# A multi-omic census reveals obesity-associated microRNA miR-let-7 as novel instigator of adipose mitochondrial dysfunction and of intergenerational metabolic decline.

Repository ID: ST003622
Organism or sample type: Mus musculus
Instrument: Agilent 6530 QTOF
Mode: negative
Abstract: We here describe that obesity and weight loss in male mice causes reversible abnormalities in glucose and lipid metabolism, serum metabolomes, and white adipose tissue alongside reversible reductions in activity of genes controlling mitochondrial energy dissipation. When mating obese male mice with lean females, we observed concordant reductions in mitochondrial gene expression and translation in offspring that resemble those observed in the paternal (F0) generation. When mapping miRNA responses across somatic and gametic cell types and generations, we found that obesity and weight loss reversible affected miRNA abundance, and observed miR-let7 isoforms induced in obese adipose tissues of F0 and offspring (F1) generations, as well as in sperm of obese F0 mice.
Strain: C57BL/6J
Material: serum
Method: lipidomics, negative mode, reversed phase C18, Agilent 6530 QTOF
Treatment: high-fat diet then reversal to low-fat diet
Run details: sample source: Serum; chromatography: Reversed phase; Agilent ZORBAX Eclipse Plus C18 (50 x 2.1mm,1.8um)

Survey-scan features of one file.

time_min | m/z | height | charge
12.61 | 384.177 | 1.1e3 | -
12.62 | 855.001 | 1.9e3 | -
12.62 | 401.131 | 1.2e3 | -
12.62 | 382.140 | 1.1e3 | -
12.63 | 358.998 | 2.5e3 | -
12.63 | 529.035 | 1.9e3 | -
12.63 | 478.990 | 1.5e3 | -
12.63 | 629.021 | 1.3e3 | -
12.63 | 239.003 | 1.2e3 | -
12.63 | 363.142 | 1.2e3 | -
12.63 | 415.305 | 1.2e3 | -
12.64 | 117.057 | 1.1e3 | -
12.65 | 438.970 | 2.4e3 | -
12.65 | 487.306 | 1.6e3 | -
12.66 | 352.215 | 1.5e3 | -
12.66 | 449.016 | 1.5e3 | -
12.66 | 198.042 | 1.2e3 | -
12.66 | 909.011 | 1.2e3 | -
12.67 | 375.181 | 1.8e3 | -
12.67 | 202.033 | 1.2e3 | -
12.68 | 299.148 | 1.3e3 | -
12.68 | 301.007 | 1.3e3 | -
12.68 | 179.064 | 1.3e3 | -
12.68 | 156.029 | 1.2e3 | -
12.68 | 656.886 | 1.1e3 | -
12.68 | 309.175 | 1.6e3 | -
12.68 | 814.993 | 1.4e3 | -
12.68 | 226.984 | 1.4e3 | -
12.69 | 551.218 | 2.1e3 | -
12.69 | 693.011 | 2.0e3 | -
12.69 | 376.102 | 1.4e3 | -
12.69 | 581.394 | 1.2e3 | -
12.69 | 1031.007 | 1.1e3 | -
12.70 | 520.968 | 2.2e3 | -
12.70 | 769.004 | 1.6e3 | -
12.71 | 356.966 | 1.4e3 | -
12.71 | 169.062 | 1.3e3 | -
12.72 | 253.034 | 2.1e3 | -
12.72 | 483.138 | 1.1e3 | -
12.73 | 308.002 | 1.9e3 | -
12.73 | 301.010 | 1.3e3 | -
12.73 | 294.181 | 1.1e3 | -
12.73 | 422.992 | 1.3e3 | -
12.73 | 857.003 | 1.2e3 | -
12.75 | 241.096 | 1.2e3 | -
12.75 | 274.964 | 1.1e3 | -
12.76 | 283.034 | 3.1e3 | -
12.76 | 240.979 | 2.2e3 | -
12.76 | 238.997 | 1.3e3 | -
12.77 | 101.000 | 2.2e3 | -
12.77 | 363.252 | 1.3e3 | -
12.77 | 808.976 | 1.1e3 | -
12.77 | 138.022 | 1.1e3 | -
12.77 | 799.022 | 1.1e3 | -
12.77 | 447.018 | 3.2e3 | -
12.77 | 253.219 | 2.3e3 | -
12.77 | 203.105 | 1.3e3 | -
12.77 | 383.014 | 1.2e3 | -
12.78 | 375.182 | 1.3e3 | -
12.78 | 270.090 | 1.2e3 | -
12.79 | 113.074 | 3.1e3 | -
12.79 | 356.968 | 1.5e3 | -
12.79 | 1012.986 | 1.3e3 | -
12.79 | 1080.982 | 1.2e3 | -
12.79 | 381.165 | 1.2e3 | -
12.80 | 212.101 | 1.2e3 | -
12.80 | 142.118 | 1.1e3 | -
12.81 | 197.965 | 1.6e3 | -
12.81 | 560.994 | 1.3e3 | -
12.81 | 421.156 | 1.2e3 | -
12.82 | 827.008 | 1.2e3 | -
12.82 | 219.007 | 1.2e3 | -
12.82 | 581.390 | 1.1e3 | -
12.83 | 895.011 | 1.3e3 | -
12.83 | 352.213 | 1.2e3 | -
12.83 | 620.028 | 1.2e3 | -
12.83 | 423.131 | 1.1e3 | -
12.84 | 225.024 | 2.1e3 | -
12.84 | 155.030 | 1.8e3 | -
12.84 | 179.060 | 1.7e3 | -
12.85 | 307.999 | 2.2e3 | -
12.85 | 814.994 | 1.3e3 | -
12.85 | 732.997 | 1.3e3 | -
12.85 | 102.935 | 1.3e3 | -
12.85 | 547.019 | 1.2e3 | -
12.85 | 644.974 | 1.1e3 | -
12.86 | 226.982 | 1.4e3 | -
12.86 | 799.033 | 1.3e3 | -
12.86 | 385.002 | 1.1e3 | -
12.87 | 718.019 | 1.5e3 | -
12.87 | 337.233 | 1.2e3 | -
12.87 | 469.205 | 2.7e3 | -
12.88 | 265.149 | 2.4e3 | -
12.89 | 465.015 | 1.4e3 | -
12.90 | 101.018 | 1.9e3 | -
12.90 | 629.022 | 1.4e3 | -
12.90 | 203.103 | 1.2e3 | -
12.90 | 270.090 | 1.2e3 | -
12.91 | 467.306 | 2.2e3 | -
12.91 | 203.033 | 2.0e3 | -
12.91 | 311.170 | 1.6e3 | -
12.91 | 745.024 | 1.4e3 | -
12.92 | 520.969 | 2.4e3 | -
12.92 | 1119.024 | 1.4e3 | -
12.92 | 469.205 | 2.7e3 | -
12.92 | 374.998 | 1.4e3 | -
12.92 | 301.011 | 1.1e3 | -
12.93 | 319.232 | 1.6e3 | -
12.94 | 531.018 | 1.4e3 | -
12.94 | 241.096 | 1.4e3 | -
12.94 | 239.004 | 1.2e3 | -
12.95 | 113.074 | 3.2e3 | -
12.95 | 319.235 | 1.4e3 | -
12.95 | 303.002 | 1.3e3 | -
12.96 | 613.013 | 2.0e3 | -
12.96 | 777.014 | 1.6e3 | -
12.96 | 233.031 | 1.5e3 | -
12.96 | 169.065 | 1.4e3 | -
12.96 | 142.119 | 1.3e3 | -
12.96 | 212.097 | 1.1e3 | -
12.97 | 568.997 | 1.3e3 | -
12.97 | 309.177 | 1.5e3 | -
12.97 | 171.100 | 1.1e3 | -
12.98 | 382.134 | 1.5e3 | -
12.98 | 174.004 | 1.5e3 | -
12.98 | 775.010 | 1.4e3 | -
12.99 | 422.997 | 1.3e3 | -
12.99 | 478.990 | 1.2e3 | -
13.00 | 718.023 | 1.4e3 | -
13.00 | 384.937 | 1.2e3 | -
13.01 | 447.018 | 2.8e3 | 1
13.01 | 633.231 | 1.9e3 | -
13.01 | 195.086 | 1.3e3 | -
13.01 | 827.020 | 1.2e3 | -
13.02 | 101.000 | 2.4e3 | -
13.02 | 202.037 | 1.3e3 | -
13.03 | 469.208 | 2.9e3 | -
13.03 | 359.187 | 1.2e3 | -
13.04 | 238.999 | 1.3e3 | -
13.05 | 611.006 | 2.2e3 | -
13.05 | 423.121 | 1.4e3 | -
13.05 | 947.027 | 1.3e3 | -
13.05 | 226.985 | 1.2e3 | -
13.06 | 449.027 | 1.4e3 | -
13.06 | 374.996 | 1.3e3 | -
13.06 | 301.011 | 1.3e3 | -
13.06 | 875.014 | 1.2e3 | -
13.06 | 370.009 | 1.1e3 | -
13.07 | 465.019 | 1.3e3 | -
13.08 | 159.079 | 2.5e3 | -
13.08 | 531.010 | 1.4e3 | -
13.09 | 325.186 | 1.3e3 | -
13.09 | 337.235 | 1.2e3 | -
13.09 | 286.187 | 1.1e3 | -
13.09 | 363.991 | 1.1e3 | -
13.10 | 958.975 | 1.7e3 | -
13.10 | 139.009 | 1.5e3 | -
13.11 | 341.110 | 2.0e3 | -
13.11 | 203.035 | 1.7e3 | -
13.11 | 307.029 | 2.5e3 | -
13.12 | 529.006 | 2.4e3 | -
13.12 | 422.132 | 1.7e3 | -
13.12 | 449.013 | 1.6e3 | -
13.12 | 309.178 | 1.5e3 | -
13.12 | 303.003 | 1.2e3 | -
13.13 | 353.212 | 1.4e3 | -
13.13 | 857.003 | 1.2e3 | -
13.13 | 859.015 | 1.2e3 | -
13.13 | 423.127 | 1.2e3 | -
13.14 | 447.018 | 2.9e3 | -
13.14 | 282.977 | 2.3e3 | -
13.14 | 179.061 | 1.6e3 | -
13.14 | 221.003 | 1.3e3 | -
13.14 | 445.992 | 1.3e3 | -
13.15 | 447.031 | 2.9e3 | -
13.15 | 195.087 | 1.2e3 | -
13.16 | 464.138 | 1.7e3 | -
13.16 | 732.994 | 1.5e3 | -
13.16 | 531.009 | 1.4e3 | -
13.16 | 270.091 | 1.3e3 | -
13.16 | 446.982 | 2.8e3 | -
13.16 | 551.217 | 2.3e3 | -
13.16 | 487.305 | 1.7e3 | -
13.16 | 271.090 | 1.6e3 | -
13.17 | 279.234 | 2.4e3 | -
13.17 | 356.970 | 1.4e3 | -
13.17 | 203.106 | 1.3e3 | -
13.18 | 687.002 | 1.8e3 | -
13.18 | 1019.002 | 1.3e3 | -
13.18 | 896.993 | 1.3e3 | -
13.18 | 527.994 | 1.2e3 | -
13.19 | 217.126 | 1.8e3 | -
13.19 | 261.138 | 1.3e3 | -
13.19 | 226.982 | 1.3e3 | -
13.20 | 693.006 | 2.1e3 | -
13.20 | 146.970 | 1.6e3 | -
13.20 | 227.203 | 1.5e3 | -
13.20 | 793.015 | 1.3e3 | -
13.21 | 520.965 | 2.4e3 | -
13.21 | 874.029 | 1.6e3 | -
13.21 | 309.173 | 1.3e3 | -
13.21 | 692.000 | 1.3e3 | -
13.21 | 551.293 | 1.2e3 | -
13.21 | 219.008 | 1.2e3 | -
13.21 | 1031.002 | 1.2e3 | -
13.21 | 1021.003 | 1.1e3 | -
13.21 | 663.038 | 2.0e3 | -
13.22 | 440.997 | 2.0e3 | -
13.22 | 1080.977 | 1.2e3 | -
13.22 | 478.994 | 1.1e3 | -
13.22 | 200.973 | 1.1e3 | -
13.22 | 367.027 | 1.1e3 | -
13.23 | 159.079 | 2.7e3 | -
13.23 | 146.972 | 1.5e3 | -
13.24 | 702.030 | 1.2e3 | -
13.25 | 101.003 | 2.3e3 | -
13.25 | 170.009 | 1.1e3 | -
13.25 | 1176.997 | 1.1e3 | -
13.26 | 447.032 | 2.5e3 | -
13.26 | 611.008 | 2.5e3 | -
13.26 | 155.029 | 1.8e3 | -
13.26 | 775.012 | 1.6e3 | -
13.26 | 203.103 | 1.5e3 | -
13.26 | 404.993 | 1.2e3 | -
13.26 | 327.114 | 1.3e3 | -
13.26 | 174.003 | 1.2e3 | -
13.26 | 410.315 | 1.2e3 | -
13.27 | 308.002 | 2.1e3 | -
13.27 | 353.208 | 1.6e3 | -
13.28 | 241.098 | 1.5e3 | -
13.28 | 423.124 | 1.3e3 | -
13.28 | 161.047 | 1.2e3 | -
13.28 | 1340.985 | 1.1e3 | -
13.29 | 226.982 | 1.6e3 | -
13.29 | 309.177 | 1.4e3 | -
13.30 | 629.021 | 1.4e3 | -
13.30 | 422.995 | 1.4e3 | -
13.30 | 1079.010 | 1.1e3 | -
13.30 | 212.102 | 1.5e3 | -
13.30 | 198.042 | 1.4e3 | -
13.30 | 102.936 | 1.4e3 | -
13.30 | 415.306 | 1.3e3 | -
13.31 | 289.025 | 1.4e3 | -
13.31 | 1101.005 | 1.4e3 | -
13.31 | 311.166 | 1.4e3 | -
13.32 | 239.002 | 1.1e3 | -
13.32 | 370.015 | 1.1e3 | -
13.33 | 449.019 | 1.6e3 | -
13.33 | 631.011 | 1.2e3 | -
13.34 | 547.019 | 1.4e3 | -
13.34 | 219.010 | 1.3e3 | -
13.34 | 375.001 | 1.2e3 | -
13.35 | 1125.039 | 1.4e3 | 1
13.35 | 527.994 | 1.4e3 | -
13.35 | 195.085 | 1.3e3 | -
13.35 | 568.993 | 1.2e3 | -
13.35 | 446.982 | 3.0e3 | -
13.36 | 520.960 | 2.3e3 | -
13.36 | 169.064 | 1.6e3 | -
13.36 | 270.092 | 1.4e3 | -
13.37 | 359.188 | 1.5e3 | -
13.37 | 423.118 | 1.4e3 | -
13.39 | 745.033 | 1.9e3 | -
13.39 | 174.004 | 1.5e3 | -
13.39 | 309.171 | 1.3e3 | -
13.39 | 400.152 | 1.1e3 | -
13.40 | 225.998 | 2.1e3 | -
13.40 | 241.095 | 1.4e3 | -
13.40 | 337.232 | 1.4e3 | -
13.40 | 169.061 | 1.2e3 | -
13.40 | 693.004 | 2.5e3 | -
13.40 | 538.026 | 1.4e3 | -
13.40 | 179.060 | 1.2e3 | -
13.41 | 356.967 | 1.6e3 | -
13.41 | 363.987 | 1.4e3 | -
13.41 | 512.354 | 1.3e3 | -
13.41 | 875.014 | 1.1e3 | -
13.42 | 799.035 | 1.6e3 | -
13.42 | 363.251 | 1.2e3 | -
13.42 | 353.215 | 1.2e3 | -
13.42 | 422.992 | 1.1e3 | -
13.42 | 203.104 | 1.1e3 | -
13.43 | 113.074 | 3.3e3 | -
13.43 | 101.000 | 2.4e3 | -
13.43 | 155.029 | 1.8e3 | -
13.44 | 551.220 | 2.5e3 | -
13.44 | 198.043 | 1.2e3 | -
13.45 | 528.986 | 2.9e3 | -
13.45 | 611.009 | 2.3e3 | -
13.45 | 529.033 | 1.8e3 | -
13.45 | 271.088 | 1.8e3 | -
13.45 | 226.982 | 1.5e3 | -
13.45 | 170.012 | 1.3e3 | -
13.45 | 629.020 | 1.2e3 | -
13.46 | 447.032 | 3.1e3 | -
13.46 | 857.009 | 1.5e3 | -
13.46 | 289.032 | 1.3e3 | -
13.46 | 464.134 | 1.3e3 | -
13.46 | 367.031 | 1.2e3 | -
13.46 | 299.148 | 1.2e3 | -
13.46 | 739.016 | 1.1e3 | -
13.48 | 212.098 | 1.3e3 | -
13.48 | 404.999 | 1.2e3 | -
13.49 | 687.004 | 1.9e3 | -
13.49 | 422.131 | 1.5e3 | -
13.49 | 176.991 | 1.1e3 | -
13.49 | 1031.008 | 1.1e3 | -
13.49 | 261.139 | 1.1e3 | -
13.50 | 139.011 | 1.4e3 | -
13.50 | 283.039 | 2.5e3 | -
13.50 | 139.009 | 1.3e3 | -
13.50 | 179.063 | 1.2e3 | -
13.50 | 467.006 | 1.2e3 | -
13.51 | 151.001 | 1.4e3 | -
13.52 | 309.176 | 1.4e3 | -
13.52 | 939.007 | 1.4e3 | -
13.52 | 286.187 | 1.3e3 | -
13.52 | 327.114 | 1.3e3 | -
13.52 | 1080.987 | 1.1e3 | -
13.53 | 352.213 | 1.4e3 | -
13.53 | 138.023 | 1.3e3 | -
13.54 | 520.968 | 2.0e3 | -
13.54 | 457.003 | 1.5e3 | -
13.55 | 121.031 | 2.5e3 | -
13.55 | 285.035 | 1.2e3 | -
13.55 | 702.030 | 1.1e3 | -
13.56 | 686.997 | 1.8e3 | -
13.57 | 101.019 | 1.8e3 | -
13.57 | 569.000 | 1.2e3 | -
13.57 | 353.209 | 1.2e3 | -
13.57 | 309.178 | 1.2e3 | -
13.58 | 447.015 | 3.0e3 | -
13.58 | 203.034 | 1.7e3 | -
13.59 | 241.095 | 1.4e3 | -
13.59 | 359.190 | 1.2e3 | -
13.59 | 283.035 | 3.0e3 | -
13.59 | 447.031 | 2.9e3 | -
13.59 | 189.089 | 1.3e3 | -
13.59 | 423.119 | 1.3e3 | -
13.59 | 1080.994 | 1.3e3 | -
13.59 | 1045.018 | 1.1e3 | -
13.60 | 200.974 | 1.1e3 | -
13.61 | 1012.991 | 1.2e3 | -
13.63 | 233.032 | 1.6e3 | -
13.63 | 793.016 | 1.3e3 | -
13.63 | 382.134 | 1.3e3 | -
13.63 | 203.105 | 1.3e3 | -
13.63 | 1094.980 | 1.1e3 | -
13.64 | 465.014 | 1.2e3 | -
13.64 | 827.022 | 1.1e3 | -
13.64 | 1012.988 | 1.2e3 | -
13.64 | 226.985 | 1.2e3 | -
13.65 | 520.966 | 2.2e3 | -
13.65 | 209.007 | 1.6e3 | -
13.65 | 289.025 | 1.3e3 | -
13.65 | 239.000 | 1.3e3 | -
13.65 | 270.096 | 1.3e3 | -
13.65 | 1340.991 | 1.2e3 | -
13.66 | 814.997 | 1.3e3 | -
13.66 | 179.060 | 1.2e3 | -
13.66 | 1031.011 | 1.1e3 | -
13.67 | 101.001 | 2.5e3 | -
13.67 | 523.000 | 2.2e3 | -
13.67 | 947.021 | 1.3e3 | -
13.68 | 146.970 | 1.4e3 | -
13.68 | 370.011 | 1.3e3 | -
13.69 | 159.080 | 2.8e3 | -
13.69 | 527.443 | 1.7e3 | -
13.69 | 170.009 | 1.2e3 | -
13.69 | 286.187 | 1.2e3 | -
13.69 | 446.982 | 3.2e3 | -
13.69 | 195.081 | 1.2e3 | -
13.69 | 179.064 | 1.2e3 | -
13.69 | 261.136 | 1.1e3 | -
13.70 | 341.110 | 2.0e3 | -
13.70 | 449.027 | 1.6e3 | -
13.70 | 422.994 | 1.3e3 | -
13.70 | 337.232 | 1.3e3 | -
13.70 | 385.174 | 1.1e3 | -
13.71 | 1060.998 | 1.1e3 | -
13.71 | 1201.018 | 1.1e3 | -
13.72 | 233.035 | 1.3e3 | -
13.72 | 1044.046 | 1.2e3 | -
13.72 | 384.173 | 1.2e3 | -
13.72 | 309.180 | 1.2e3 | -
13.73 | 456.997 | 1.3e3 | -
13.74 | 241.097 | 1.5e3 | -
13.74 | 294.182 | 1.1e3 | -
13.74 | 325.184 | 1.4e3 | -
13.74 | 465.015 | 1.3e3 | -
13.74 | 353.209 | 1.2e3 | -
13.74 | 456.027 | 1.1e3 | -
13.75 | 650.995 | 1.4e3 | -
13.75 | 581.394 | 1.3e3 | -
13.75 | 435.165 | 1.1e3 | -
13.75 | 624.974 | 1.1e3 | -
13.76 | 270.092 | 1.4e3 | -
13.76 | 363.143 | 1.1e3 | -
13.77 | 404.996 | 1.2e3 | -
13.78 | 472.007 | 3.1e3 | -
